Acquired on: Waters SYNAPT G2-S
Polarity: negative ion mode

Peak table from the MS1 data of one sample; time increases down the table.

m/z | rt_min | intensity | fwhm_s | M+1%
457.298 | 3.60 | 3.6e2 | 229 | -
249.118 | 3.60 | 2.9e2 | 87 | -
461.139 | 3.60 | 2.8e2 | 145 | -
327.251 | 3.60 | 2.0e2 | 41 | -
183.110 | 3.60 | 1.8e2 | 47 | -
275.170 | 3.60 | 1.8e2 | 20 | -
308.195 | 3.60 | 1.7e2 | 23 | -
272.232 | 3.60 | 1.5e2 | 29 | -
223.034 | 3.60 | 1.4e2 | 32 | -
408.178 | 3.65 | 3.5e2 | 55 | -
237.083 | 3.65 | 2.7e2 | 64 | -
342.196 | 3.65 | 2.5e2 | 15 | -
287.222 | 3.65 | 2.5e2 | 105 | -
322.209 | 3.65 | 2.4e2 | 142 | -
423.147 | 3.65 | 2.1e2 | 81 | -
385.153 | 3.65 | 1.8e2 | 72 | -
298.245 | 3.65 | 1.7e2 | 12 | -
380.152 | 3.65 | 1.7e2 | 84 | -
263.167 | 3.65 | 1.6e2 | 79 | -
270.990 | 3.65 | 1.5e2 | 15 | -
243.163 | 3.70 | 2.5e2 | 23 | -
354.208 | 3.70 | 2.4e2 | 32 | -
269.141 | 3.70 | 2.1e2 | 15 | -
337.232 | 3.70 | 2.0e2 | 32 | -
220.151 | 3.70 | 2.0e2 | 15 | -
443.285 | 3.70 | 2.0e2 | 75 | -
115.000 | 3.70 | 1.8e2 | 20 | -
569.306 | 3.70 | 1.8e2 | 23 | -
173.127 | 3.70 | 1.7e2 | 49 | -
294.134 | 3.70 | 1.6e2 | 32 | -
249.034 | 3.70 | 1.4e2 | 38 | -
328.178 | 3.75 | 3.2e2 | 49 | -
219.107 | 3.75 | 2.8e2 | 367 | -
349.200 | 3.75 | 2.5e2 | 26 | -
459.308 | 3.75 | 2.4e2 | 84 | -
243.182 | 3.75 | 2.4e2 | 41 | -
299.198 | 3.75 | 2.2e2 | 34 | -
250.147 | 3.75 | 2.2e2 | 102 | -
201.119 | 3.75 | 2.1e2 | 46 | -
296.043 | 3.75 | 2.1e2 | 81 | -
